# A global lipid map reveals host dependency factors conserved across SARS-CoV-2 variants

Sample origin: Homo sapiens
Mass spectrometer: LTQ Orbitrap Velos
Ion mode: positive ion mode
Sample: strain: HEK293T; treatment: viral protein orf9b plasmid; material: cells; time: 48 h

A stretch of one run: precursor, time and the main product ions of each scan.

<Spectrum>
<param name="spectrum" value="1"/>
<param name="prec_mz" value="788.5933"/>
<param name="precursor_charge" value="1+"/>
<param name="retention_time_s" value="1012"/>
<x>184.0599 342.2292 577.5513 578.6943 589.6559 601.5222 602.7017 603.5652 609.7568 610.8250 647.5353 706.6626 728.2538 729.6224 730.5334 745.6547 770.7514 778.8845</x>
<intensity>12.0 2.5 20.1 2.0 11.7 4.3 7.1 20.0 2.1 6.5 6.3 3.2 2.5 6.1 100.0 2.4 4.7 6.0</intensity>
</Spectrum>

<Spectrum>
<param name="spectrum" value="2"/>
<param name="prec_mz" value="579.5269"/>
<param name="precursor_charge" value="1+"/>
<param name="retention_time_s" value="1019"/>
<x>123.0408 135.0689 137.0248 138.1551 149.1341 151.0728 237.2059 238.3031 239.1745 240.1981 247.1757 248.2693 265.1936 266.2265 267.2149 322.2210 504.4920 505.4941</x>
<intensity>9.7 14.8 10.8 7.1 8.6 12.1 7.1 7.9 39.8 40.6 17.5 21.9 73.3 100.0 24.8 14.1 15.1 12.0</intensity>
</Spectrum>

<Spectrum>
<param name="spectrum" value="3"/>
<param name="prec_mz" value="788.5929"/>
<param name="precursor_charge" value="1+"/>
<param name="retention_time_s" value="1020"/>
<x>184.1306 603.6790 647.5845 728.4941 730.6678 731.3412 733.7136 770.5972</x>
<intensity>6.8 13.3 4.9 2.6 100.0 2.1 2.1 11.4</intensity>
</Spectrum>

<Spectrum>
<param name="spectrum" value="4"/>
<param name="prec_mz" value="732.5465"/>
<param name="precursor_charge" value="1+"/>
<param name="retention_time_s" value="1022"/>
<x>184.0519 185.0953 186.1566</x>
<intensity>100.0 30.1 12.2</intensity>
</Spectrum>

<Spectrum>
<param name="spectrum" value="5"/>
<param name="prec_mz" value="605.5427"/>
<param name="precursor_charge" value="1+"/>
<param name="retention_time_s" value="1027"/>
<x>135.0713 136.1442 137.0841 149.0509 151.1243 163.1476 165.1631 247.2585 248.2465 265.2677 266.2695 267.2589 321.3013 322.3194 323.2886 530.6252 531.5736 548.6011</x>
<intensity>10.8 4.6 3.3 10.5 5.0 5.3 5.9 19.8 18.8 100.0 88.9 11.3 19.7 20.6 7.4 25.3 6.0 5.4</intensity>
</Spectrum>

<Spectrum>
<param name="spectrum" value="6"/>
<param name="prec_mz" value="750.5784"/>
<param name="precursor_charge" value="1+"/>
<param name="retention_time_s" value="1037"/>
<x>184.1377 313.2338 359.0978 392.2980 496.5521 497.3965 509.4770 536.6647 565.6150 578.7308 609.5385 652.6377 691.5917 692.5489 707.7383 727.0657 732.5098 733.5481</x>
<intensity>14.0 6.9 9.8 15.4 7.3 8.6 5.8 7.0 12.5 13.0 82.3 8.1 12.5 100.0 6.9 5.7 16.7 7.9</intensity>
</Spectrum>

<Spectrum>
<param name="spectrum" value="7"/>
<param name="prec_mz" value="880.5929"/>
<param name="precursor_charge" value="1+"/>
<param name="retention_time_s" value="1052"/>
<x>115.1565 142.9804 152.0378 184.0740 196.9650 198.9917 243.8607 243.9872 355.2122 361.4139 399.2578 465.2356 490.2440 499.1239 509.2058 618.0388 690.2215 793.4770</x>
<intensity>7.0 7.1 5.8 19.8 6.2 5.9 6.1 6.2 6.0 6.4 5.9 7.4 7.0 6.9 11.3 6.9 6.8 100.0</intensity>
</Spectrum>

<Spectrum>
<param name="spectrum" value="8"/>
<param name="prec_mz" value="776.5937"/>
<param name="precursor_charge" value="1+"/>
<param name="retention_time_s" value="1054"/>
<x>99.9762 102.0553 109.1022 146.9821 152.8029 184.0737 185.0779 323.9990 342.8161 401.3455 577.5189 591.5372 604.0239 610.2701 650.5536 685.1943 711.5974 736.0349</x>
<intensity>5.9 11.4 4.3 6.5 4.3 100.0 7.7 4.2 4.2 4.4 65.5 9.0 4.3 4.4 4.8 4.2 4.6 4.4</intensity>
</Spectrum>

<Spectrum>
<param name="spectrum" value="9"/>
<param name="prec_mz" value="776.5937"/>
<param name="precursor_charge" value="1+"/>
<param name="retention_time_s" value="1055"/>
<x>184.1586 577.5709 591.5644 717.5593 718.6602</x>
<intensity>2.6 100.0 11.1 3.7 17.3</intensity>
</Spectrum>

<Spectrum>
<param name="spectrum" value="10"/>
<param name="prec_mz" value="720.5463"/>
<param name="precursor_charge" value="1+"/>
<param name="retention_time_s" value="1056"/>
<x>184.0740 185.0775 186.0784 720.5483</x>
<intensity>100.0 26.2 11.6 5.0</intensity>
</Spectrum>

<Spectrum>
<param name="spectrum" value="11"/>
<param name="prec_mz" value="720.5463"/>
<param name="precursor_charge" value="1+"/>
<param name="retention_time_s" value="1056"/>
<x>184.0890 185.1004 186.1013</x>
<intensity>100.0 28.8 14.0</intensity>
</Spectrum>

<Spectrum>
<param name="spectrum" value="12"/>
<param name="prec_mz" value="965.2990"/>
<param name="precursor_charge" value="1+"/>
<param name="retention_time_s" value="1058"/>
<x>289.1814 688.2811 761.8693 821.6194 869.6757 876.7418 880.2830 905.5529 908.5892 920.3929 921.7980 927.8697 934.6981</x>
<intensity>22.7 26.6 27.4 100.0 35.2 34.4 4.6 61.9 75.3 26.8 27.5 24.1 29.6</intensity>
</Spectrum>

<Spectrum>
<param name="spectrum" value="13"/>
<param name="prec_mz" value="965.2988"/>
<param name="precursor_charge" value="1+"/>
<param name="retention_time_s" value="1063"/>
<x>353.2341 514.4716 643.8771 661.3795 681.2133 771.6819 847.5267 877.4633 879.6280 882.6243 904.8619 905.5652 906.6575 907.6814 908.4144 909.6619 946.7132 947.6819</x>
<intensity>3.4 7.0 7.8 8.7 4.8 3.2 3.6 8.4 9.4 4.4 17.3 5.1 8.3 100.0 5.2 6.8 7.5 7.5</intensity>
</Spectrum>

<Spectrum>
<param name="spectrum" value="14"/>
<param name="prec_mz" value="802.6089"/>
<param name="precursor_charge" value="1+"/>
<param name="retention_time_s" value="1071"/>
<x>455.3612 463.3599 603.6047 619.6364 742.8571 743.6257 744.6552 759.4547</x>
<intensity>2.4 2.7 100.0 4.9 3.6 23.6 23.0 2.6</intensity>
</Spectrum>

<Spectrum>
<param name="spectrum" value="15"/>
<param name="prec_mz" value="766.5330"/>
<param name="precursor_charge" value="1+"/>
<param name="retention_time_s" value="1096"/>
<x>184.0246 583.5442 623.5880 624.6868 625.5704 707.4805 708.1683 749.0635 749.6749</x>
<intensity>10.7 20.9 8.4 18.4 100.0 93.3 3.1 2.2 5.9</intensity>
</Spectrum>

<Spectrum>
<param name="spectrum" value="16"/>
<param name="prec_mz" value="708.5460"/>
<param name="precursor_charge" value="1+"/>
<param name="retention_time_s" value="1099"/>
<x>184.0738 185.0774 186.0781</x>
<intensity>100.0 25.9 11.1</intensity>
</Spectrum>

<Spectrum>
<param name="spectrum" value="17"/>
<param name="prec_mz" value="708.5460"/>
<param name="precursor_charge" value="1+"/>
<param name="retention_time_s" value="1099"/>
<x>184.0974 185.0766 186.0686</x>
<intensity>100.0 29.9 12.9</intensity>
</Spectrum>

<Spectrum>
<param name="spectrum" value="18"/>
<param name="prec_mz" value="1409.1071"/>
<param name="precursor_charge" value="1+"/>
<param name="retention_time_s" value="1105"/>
<x>685.5903 703.6177 706.5650 717.6693 720.6140 888.0057 889.5800</x>
<intensity>2.7 62.2 80.9 3.1 8.4 3.5 100.0</intensity>
</Spectrum>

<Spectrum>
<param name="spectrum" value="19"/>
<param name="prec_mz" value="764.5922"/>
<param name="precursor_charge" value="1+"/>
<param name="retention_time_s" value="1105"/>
<x>184.0474 579.3767 584.6986 623.5421 706.4993 746.6574</x>
<intensity>17.2 21.5 3.1 100.0 56.3 27.0</intensity>
</Spectrum>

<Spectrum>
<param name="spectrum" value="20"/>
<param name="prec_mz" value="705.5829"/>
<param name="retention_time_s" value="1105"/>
<x>124.9999 184.0738 185.0773 186.0786</x>
<intensity>2.6 100.0 27.9 11.6</intensity>
</Spectrum>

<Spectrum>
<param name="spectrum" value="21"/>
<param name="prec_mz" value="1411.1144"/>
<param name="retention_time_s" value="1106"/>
<x>686.6554 703.5804 704.6152 705.5749 706.6329 707.5735 708.6581 718.6692 720.5715 721.7508 722.7023 887.9817 888.8718 889.7228 890.6642 891.6404 1352.1417 1393.0116</x>
<intensity>3.0 33.9 54.1 33.4 52.8 74.4 44.6 2.9 7.7 4.0 3.9 3.8 7.1 40.0 100.0 83.9 3.2 4.2</intensity>
</Spectrum>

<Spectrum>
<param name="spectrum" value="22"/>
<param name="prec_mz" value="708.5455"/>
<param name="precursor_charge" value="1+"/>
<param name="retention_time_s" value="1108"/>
<x>184.0740 185.0776 186.0783</x>
<intensity>100.0 28.5 11.4</intensity>
</Spectrum>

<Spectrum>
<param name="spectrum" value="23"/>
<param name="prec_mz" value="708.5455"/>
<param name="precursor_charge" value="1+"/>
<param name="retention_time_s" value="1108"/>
<x>184.0722 185.0602 186.0383</x>
<intensity>100.0 31.9 16.6</intensity>
</Spectrum>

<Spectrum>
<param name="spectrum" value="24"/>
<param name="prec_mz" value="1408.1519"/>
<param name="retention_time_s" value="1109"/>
<x>367.2021 685.6554 686.5867 687.6587 703.6064 704.6184 705.6446 718.7714 789.8549 886.6023 887.7056 888.7002</x>
<intensity>2.0 5.4 3.5 2.7 67.1 100.0 57.5 5.2 3.1 47.1 85.2 60.4</intensity>
</Spectrum>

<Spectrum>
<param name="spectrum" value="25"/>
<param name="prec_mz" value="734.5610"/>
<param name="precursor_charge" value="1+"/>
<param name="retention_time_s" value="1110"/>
<x>184.0121 185.0420 186.0412</x>
<intensity>100.0 28.3 11.6</intensity>
</Spectrum>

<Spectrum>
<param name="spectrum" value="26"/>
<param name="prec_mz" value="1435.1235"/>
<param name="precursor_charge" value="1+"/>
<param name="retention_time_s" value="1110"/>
<x>702.4548 703.5837 704.5964 717.6996 729.6128 732.5632 733.5820 746.5787 747.6244 856.6263 915.5906 916.6647</x>
<intensity>2.0 43.2 41.1 3.2 2.2 70.7 65.4 11.9 7.5 2.1 89.3 100.0</intensity>
</Spectrum>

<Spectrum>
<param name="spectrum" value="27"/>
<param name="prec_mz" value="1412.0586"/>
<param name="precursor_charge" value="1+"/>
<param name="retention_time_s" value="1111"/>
<x>704.8685 706.4876 707.5388 708.6407 709.5642 720.4788 721.5386 830.7109 889.4801 890.5896 891.7030 892.7052 1354.1500</x>
<intensity>2.2 100.0 95.3 4.8 2.0 12.0 16.5 2.1 6.0 8.5 5.8 4.1 3.6</intensity>
</Spectrum>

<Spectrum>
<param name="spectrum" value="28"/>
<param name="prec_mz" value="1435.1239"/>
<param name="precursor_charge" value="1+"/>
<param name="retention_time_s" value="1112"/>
<x>685.5972 703.6185 717.5892 732.5992 746.6332 914.1237 915.6271</x>
<intensity>2.5 53.9 3.6 77.9 10.4 2.7 100.0</intensity>
</Spectrum>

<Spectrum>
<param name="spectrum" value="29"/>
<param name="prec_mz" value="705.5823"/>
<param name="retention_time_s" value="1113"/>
<x>184.0740 184.0944 185.0776 186.0783</x>
<intensity>100.0 2.9 28.1 12.0</intensity>
</Spectrum>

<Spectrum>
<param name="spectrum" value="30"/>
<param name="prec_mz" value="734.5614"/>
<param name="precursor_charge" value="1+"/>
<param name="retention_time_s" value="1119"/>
<x>184.0542 185.0861 186.0523</x>
<intensity>100.0 29.2 12.6</intensity>
</Spectrum>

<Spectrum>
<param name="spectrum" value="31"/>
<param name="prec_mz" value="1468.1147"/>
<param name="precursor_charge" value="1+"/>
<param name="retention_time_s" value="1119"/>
<x>125.0002 184.0739 185.0774 186.0782 734.5615</x>
<intensity>4.6 100.0 23.6 12.9 2.5</intensity>
</Spectrum>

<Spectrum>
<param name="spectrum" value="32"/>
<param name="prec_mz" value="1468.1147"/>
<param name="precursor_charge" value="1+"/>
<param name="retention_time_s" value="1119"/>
<x>732.5658 733.5500 734.5830 735.5674 736.5621 746.5417 747.5587 748.5275 749.5990 750.6564 819.8923 915.8088 916.7192 917.7493 918.7114 919.5801 1409.1597</x>
<intensity>26.0 68.9 100.0 62.3 23.4 3.1 8.8 13.4 10.4 2.2 2.4 2.2 2.3 5.9 4.9 2.5 6.9</intensity>
</Spectrum>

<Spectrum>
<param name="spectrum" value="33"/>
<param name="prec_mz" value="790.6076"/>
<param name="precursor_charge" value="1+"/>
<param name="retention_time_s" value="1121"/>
<x>184.0452 524.4134 591.7025 603.6346 605.4749 649.6036 731.6729 732.5801</x>
<intensity>37.2 4.1 5.2 2.7 22.4 10.3 8.6 100.0</intensity>
</Spectrum>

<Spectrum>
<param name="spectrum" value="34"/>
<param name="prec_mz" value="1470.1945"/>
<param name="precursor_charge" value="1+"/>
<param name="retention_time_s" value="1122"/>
<x>732.5703 733.5419 734.6072 735.6035 736.6480 738.6143 746.5880 752.7582 914.3369 915.5955 916.5400</x>
<intensity>80.6 2.7 2.4 2.9 2.6 60.4 8.5 2.3 5.0 100.0 2.8</intensity>
</Spectrum>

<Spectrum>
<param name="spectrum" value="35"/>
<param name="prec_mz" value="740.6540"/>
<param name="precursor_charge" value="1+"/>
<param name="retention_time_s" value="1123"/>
<x>184.0566 185.0488 186.0547 599.6338 721.6521 722.7806</x>
<intensity>100.0 28.2 12.4 7.9 3.1 19.3</intensity>
</Spectrum>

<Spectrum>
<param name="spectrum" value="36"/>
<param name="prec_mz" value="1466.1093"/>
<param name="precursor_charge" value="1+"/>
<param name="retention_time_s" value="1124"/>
<x>732.5929 733.6293 734.6309 746.6614 747.6437 748.7452 915.6742 916.6566 917.8103 1407.1624</x>
<intensity>58.7 100.0 51.9 10.8 15.4 8.5 2.8 5.8 3.7 4.4</intensity>
</Spectrum>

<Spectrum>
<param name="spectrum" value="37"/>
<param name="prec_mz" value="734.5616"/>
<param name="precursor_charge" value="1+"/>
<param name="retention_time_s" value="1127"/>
<x>184.0713 185.0314 186.0209</x>
<intensity>100.0 27.6 11.2</intensity>
</Spectrum>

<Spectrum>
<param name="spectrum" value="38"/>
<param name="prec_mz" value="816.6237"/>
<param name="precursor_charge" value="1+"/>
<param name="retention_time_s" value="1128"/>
<x>560.4724 605.6445 629.6838 631.0256 631.7468 675.6614 758.6047</x>
<intensity>2.4 2.9 4.7 3.3 22.6 12.8 100.0</intensity>
</Spectrum>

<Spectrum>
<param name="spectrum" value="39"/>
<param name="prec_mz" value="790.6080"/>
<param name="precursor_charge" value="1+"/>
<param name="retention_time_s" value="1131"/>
<x>184.0562 605.6075 648.5249 649.5598 731.4841 732.6616</x>
<intensity>5.3 20.2 2.8 100.0 2.3 11.5</intensity>
</Spectrum>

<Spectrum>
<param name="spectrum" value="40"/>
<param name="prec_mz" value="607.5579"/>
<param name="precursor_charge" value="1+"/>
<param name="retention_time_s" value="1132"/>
<x>135.1028 136.1322 137.1155 149.1096 151.1723 163.1699 248.3150 249.3037 265.2997 266.3201 267.3218 268.2940 269.2996 321.3628 322.3867 323.3653 532.6340 533.6506</x>
<intensity>11.0 4.8 8.4 11.0 8.8 5.3 21.0 10.5 100.0 93.0 38.7 26.6 4.3 18.2 18.9 6.8 26.4 6.7</intensity>
</Spectrum>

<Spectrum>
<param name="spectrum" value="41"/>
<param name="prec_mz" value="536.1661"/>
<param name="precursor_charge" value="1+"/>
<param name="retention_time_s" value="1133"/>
<x>91.0577 149.0455 167.0562 221.0853 223.0646 225.0439 239.0960 281.0522 299.0630 326.9664 341.0190 344.9778 355.0712 359.0299 415.0384</x>
<intensity>5.5 40.1 23.5 7.4 9.5 5.2 8.1 33.4 100.0 2.9 4.4 25.9 2.9 15.2 30.8</intensity>
</Spectrum>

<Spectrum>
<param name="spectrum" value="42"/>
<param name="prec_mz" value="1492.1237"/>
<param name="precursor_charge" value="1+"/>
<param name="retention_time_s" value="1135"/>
<x>732.5401 733.5786 734.5692 746.6124 747.5955 748.6061 758.5804 759.5787 760.5845 772.6426 773.6016 774.5992 915.8737 916.6882 942.7078 943.7676 1432.1622 1433.1848</x>
<intensity>55.8 77.3 39.3 9.1 14.4 6.4 54.9 100.0 51.5 8.5 12.8 7.3 3.9 5.4 5.0 3.0 4.3 12.7</intensity>
</Spectrum>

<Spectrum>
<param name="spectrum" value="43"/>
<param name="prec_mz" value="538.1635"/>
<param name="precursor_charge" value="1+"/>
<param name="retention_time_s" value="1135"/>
<x>281.0204 282.0301 283.0348 505.0615 521.0176</x>
<intensity>12.6 6.5 17.7 51.3 100.0</intensity>
</Spectrum>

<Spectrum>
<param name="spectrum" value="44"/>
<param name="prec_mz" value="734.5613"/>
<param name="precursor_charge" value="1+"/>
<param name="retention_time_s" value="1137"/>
<x>183.9934 184.9936 186.0453 482.3441</x>
<intensity>100.0 27.1 11.3 4.4</intensity>
</Spectrum>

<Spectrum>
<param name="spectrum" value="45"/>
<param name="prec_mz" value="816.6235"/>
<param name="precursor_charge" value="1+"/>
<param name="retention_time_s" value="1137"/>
<x>617.5333 630.8372 631.5843 674.3966 675.6423 757.8528 758.6163</x>
<intensity>3.5 3.3 19.3 2.5 12.3 13.0 100.0</intensity>
</Spectrum>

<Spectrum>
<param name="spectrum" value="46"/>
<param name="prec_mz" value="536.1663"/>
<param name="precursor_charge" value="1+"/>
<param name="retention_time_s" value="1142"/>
<x>91.0576 149.0453 167.0560 221.0849 223.0643 225.0433 239.0958 281.0519 299.0626 326.9657 341.0185 344.9774 355.0711 359.0293 415.0378 503.1086</x>
<intensity>4.2 34.7 21.4 7.5 8.7 3.2 8.1 32.0 100.0 2.1 4.2 18.8 2.2 16.2 41.8 3.6</intensity>
</Spectrum>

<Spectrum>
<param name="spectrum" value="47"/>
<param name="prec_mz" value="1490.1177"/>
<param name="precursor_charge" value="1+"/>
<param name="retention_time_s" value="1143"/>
<x>732.5352 746.5618 758.5510 759.1721 772.5669 915.6132 941.7152 1430.9886</x>
<intensity>97.1 12.7 100.0 2.7 13.8 5.9 4.7 3.7</intensity>
</Spectrum>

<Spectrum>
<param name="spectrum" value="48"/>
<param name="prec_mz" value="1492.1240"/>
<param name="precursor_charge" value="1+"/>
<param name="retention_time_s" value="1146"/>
<x>732.5082 733.5630 734.5151 746.5649 747.5743 748.6611 758.5782 759.5848 760.5492 772.6307 773.5878 774.5701 915.6353 916.6697 942.5895 943.5076 1432.5061 1433.2535</x>
<intensity>60.7 83.8 43.8 10.6 11.8 8.3 56.5 100.0 45.3 9.4 14.8 7.1 4.4 5.9 4.3 4.5 4.1 15.6</intensity>
</Spectrum>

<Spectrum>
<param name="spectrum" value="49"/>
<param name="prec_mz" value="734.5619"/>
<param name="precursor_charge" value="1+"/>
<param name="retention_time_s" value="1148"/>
<x>184.0272 185.0416 186.0251</x>
<intensity>100.0 22.4 12.9</intensity>
</Spectrum>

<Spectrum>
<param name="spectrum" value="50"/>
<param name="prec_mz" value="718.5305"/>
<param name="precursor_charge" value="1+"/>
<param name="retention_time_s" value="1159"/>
<x>184.0306 575.5870 576.7555 577.5783 578.2407</x>
<intensity>3.2 11.0 19.6 100.0 2.2</intensity>
</Spectrum>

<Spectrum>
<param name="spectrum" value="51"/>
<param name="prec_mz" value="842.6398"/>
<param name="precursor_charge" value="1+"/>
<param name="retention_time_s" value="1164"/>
<x>643.7313 656.9368 657.6409 701.6430 760.5421 783.5120 784.6742 824.8076</x>
<intensity>4.1 5.2 28.9 26.4 10.0 24.9 100.0 2.1</intensity>
</Spectrum>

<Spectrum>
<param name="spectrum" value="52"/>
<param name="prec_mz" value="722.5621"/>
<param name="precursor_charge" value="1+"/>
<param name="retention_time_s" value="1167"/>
<x>184.0740 185.0776 186.0784 722.5592</x>
<intensity>100.0 26.4 10.6 3.4</intensity>
</Spectrum>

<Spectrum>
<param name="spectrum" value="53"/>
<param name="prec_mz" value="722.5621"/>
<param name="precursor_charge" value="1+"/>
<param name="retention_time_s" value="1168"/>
<x>184.0275 185.0351 186.0546 598.6459 705.6140 722.5718</x>
<intensity>100.0 32.8 12.4 7.4 2.6 6.0</intensity>
</Spectrum>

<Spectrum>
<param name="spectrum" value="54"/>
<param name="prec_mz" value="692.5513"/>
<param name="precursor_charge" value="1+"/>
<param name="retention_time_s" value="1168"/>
<x>184.0536 184.0740 185.0776 186.0784 692.5535</x>
<intensity>2.9 100.0 25.5 11.2 4.3</intensity>
</Spectrum>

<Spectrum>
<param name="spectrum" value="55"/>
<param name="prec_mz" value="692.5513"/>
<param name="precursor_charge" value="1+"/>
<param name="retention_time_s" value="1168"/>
<x>184.0164 185.0277 186.0153 451.3127 452.3795</x>
<intensity>100.0 27.6 11.1 2.9 2.1</intensity>
</Spectrum>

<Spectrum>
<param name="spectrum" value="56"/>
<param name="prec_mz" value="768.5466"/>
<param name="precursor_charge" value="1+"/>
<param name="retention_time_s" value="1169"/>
<x>95.0858 146.9825 184.0741 185.0778 340.2948 563.5055 585.4876 627.5284 709.4803</x>
<intensity>2.0 86.0 100.0 4.2 3.3 40.3 57.3 8.1 22.4</intensity>
</Spectrum>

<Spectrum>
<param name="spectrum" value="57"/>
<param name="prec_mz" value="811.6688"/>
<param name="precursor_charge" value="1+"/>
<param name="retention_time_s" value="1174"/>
<x>184.0074 186.1167 207.9076 463.2384 506.2720 528.1928 529.3236 626.2653 627.5626 633.5094 714.5728 724.7227 725.5740 751.4318 753.5970 768.5627 769.6924 794.5504</x>
<intensity>27.3 2.8 9.0 3.2 2.8 7.6 5.7 3.2 3.7 2.7 20.9 2.8 4.8 2.8 100.0 4.2 2.9 6.3</intensity>
</Spectrum>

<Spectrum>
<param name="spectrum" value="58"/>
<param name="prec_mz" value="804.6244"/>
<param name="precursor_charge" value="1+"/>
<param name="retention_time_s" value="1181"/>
<x>604.9683 605.5939 619.5670 631.5893 663.5903 745.9456 746.5941</x>
<intensity>7.2 100.0 41.0 2.3 17.7 3.9 37.0</intensity>
</Spectrum>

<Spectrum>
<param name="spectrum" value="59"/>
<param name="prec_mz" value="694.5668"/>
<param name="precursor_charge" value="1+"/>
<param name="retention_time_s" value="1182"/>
<x>184.0532 184.0739 185.0774 186.0783</x>
<intensity>2.3 100.0 28.5 12.0</intensity>
</Spectrum>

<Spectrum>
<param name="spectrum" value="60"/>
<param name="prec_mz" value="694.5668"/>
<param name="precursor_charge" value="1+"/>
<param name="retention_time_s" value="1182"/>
<x>184.0072 185.0013 186.0531</x>
<intensity>100.0 35.9 14.7</intensity>
</Spectrum>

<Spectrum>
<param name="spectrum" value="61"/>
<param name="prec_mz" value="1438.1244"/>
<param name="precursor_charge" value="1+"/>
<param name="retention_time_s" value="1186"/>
<x>692.5430 706.5652 746.5117 760.5971 875.6849 929.5922 1379.0138</x>
<intensity>100.0 11.3 72.8 13.8 3.1 11.2 5.3</intensity>
</Spectrum>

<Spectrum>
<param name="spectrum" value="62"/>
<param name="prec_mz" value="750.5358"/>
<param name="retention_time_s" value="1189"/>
<x>266.2836 267.2762 364.2851 365.2845 366.2875 385.3313 386.3124 387.2936 731.5075 732.5735</x>
<intensity>5.8 4.0 82.1 100.0 47.7 27.2 44.5 38.4 2.9 39.1</intensity>
</Spectrum>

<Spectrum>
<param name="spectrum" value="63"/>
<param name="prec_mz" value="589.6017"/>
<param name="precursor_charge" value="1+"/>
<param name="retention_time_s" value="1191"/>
<x>149.0918 173.0567 190.1932 201.1745 237.1992 247.2514 265.3320 291.1366 339.9309 383.3571 437.4756 531.5477 532.2143 533.1997 571.5673</x>
<intensity>2.8 6.2 3.2 5.5 3.9 2.4 12.6 3.1 3.7 3.2 12.6 100.0 7.6 3.3 11.7</intensity>
</Spectrum>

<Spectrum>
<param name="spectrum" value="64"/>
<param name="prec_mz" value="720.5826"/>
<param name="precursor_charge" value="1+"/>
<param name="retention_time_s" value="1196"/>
<x>184.0739 185.0775 186.0782</x>
<intensity>100.0 26.0 10.5</intensity>
</Spectrum>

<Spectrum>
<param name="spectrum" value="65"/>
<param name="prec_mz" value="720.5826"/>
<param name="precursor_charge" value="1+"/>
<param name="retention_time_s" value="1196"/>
<x>184.0127 185.0094 186.0232 677.4468</x>
<intensity>100.0 27.5 11.3 3.9</intensity>
</Spectrum>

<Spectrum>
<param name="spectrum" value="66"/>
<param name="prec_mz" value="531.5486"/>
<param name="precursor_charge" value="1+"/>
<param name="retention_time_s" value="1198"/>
<x>105.0012 184.0689 217.2746 219.9897 257.7958 259.3145 271.3130 273.1646 289.3232 297.7072 317.7856 347.8541 413.7531 508.7314</x>
<intensity>8.2 6.6 6.6 5.2 4.9 14.1 100.0 6.0 15.4 5.6 5.2 5.0 5.7 6.7</intensity>
</Spectrum>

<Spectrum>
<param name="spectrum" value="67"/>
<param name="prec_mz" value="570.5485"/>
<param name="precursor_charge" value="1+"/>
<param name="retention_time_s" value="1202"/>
<x>121.0757 123.1479 135.1160 149.1808 153.1935 225.1739 253.1850 254.3027 272.3261 496.5582</x>
<intensity>3.8 3.8 7.9 6.2 2.3 37.1 2.4 18.0 100.0 11.5</intensity>
</Spectrum>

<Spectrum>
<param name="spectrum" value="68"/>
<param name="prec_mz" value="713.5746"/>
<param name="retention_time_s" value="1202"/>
<x>114.1033 123.1166 146.9310 289.3577 304.0447 384.4646 411.8466 485.0517 495.7083 502.2248 515.3547 532.9067 570.3237 570.5471 571.5524 572.5551 577.1299 679.0273</x>
<intensity>2.4 2.6 4.0 2.8 2.5 2.5 4.0 2.9 2.7 2.6 2.5 2.9 2.5 13.8 12.5 100.0 2.5 2.9</intensity>
</Spectrum>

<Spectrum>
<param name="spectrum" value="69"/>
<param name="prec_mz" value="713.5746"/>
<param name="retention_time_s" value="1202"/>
<x>570.6439 571.7432 572.6104</x>
<intensity>10.6 17.1 100.0</intensity>
</Spectrum>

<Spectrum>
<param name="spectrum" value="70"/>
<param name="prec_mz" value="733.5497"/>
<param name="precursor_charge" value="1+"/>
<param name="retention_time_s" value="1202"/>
<x>120.9665 145.9981 164.0089 184.0739 185.0777 225.2222 272.2974 401.2078 419.2179 448.2828 570.5491 592.5310 610.5410 690.5081 733.5503</x>
<intensity>52.9 5.3 100.0 29.6 3.7 3.2 4.0 3.6 3.3 7.0 81.6 77.5 3.0 18.4 4.5</intensity>
</Spectrum>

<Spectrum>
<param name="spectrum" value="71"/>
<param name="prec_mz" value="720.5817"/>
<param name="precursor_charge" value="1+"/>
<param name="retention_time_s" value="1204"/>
<x>184.0738 185.0774 186.0782</x>
<intensity>100.0 26.2 10.8</intensity>
</Spectrum>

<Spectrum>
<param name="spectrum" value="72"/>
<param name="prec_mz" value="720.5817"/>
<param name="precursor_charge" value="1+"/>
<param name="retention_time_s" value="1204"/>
<x>184.0164 185.0351 186.0253</x>
<intensity>100.0 29.6 12.7</intensity>
</Spectrum>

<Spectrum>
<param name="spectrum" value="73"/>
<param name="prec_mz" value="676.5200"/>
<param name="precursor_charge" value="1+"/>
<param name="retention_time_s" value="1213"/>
<x>97.1018 121.1014 122.1049 123.1171 135.1172 149.1335 238.2262 266.2849 267.2889 268.2903 311.2591 312.2622 313.2650 364.2635 365.2669 366.2686 369.2428 535.5109</x>
<intensity>4.2 4.2 3.1 2.8 3.9 2.9 4.5 10.3 10.0 3.9 69.1 100.0 66.0 5.3 11.2 10.1 2.8 9.5</intensity>
</Spectrum>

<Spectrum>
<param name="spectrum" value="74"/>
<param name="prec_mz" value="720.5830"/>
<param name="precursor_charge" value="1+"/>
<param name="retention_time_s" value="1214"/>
<x>184.0740 185.0776 186.0784</x>
<intensity>100.0 26.9 10.5</intensity>
</Spectrum>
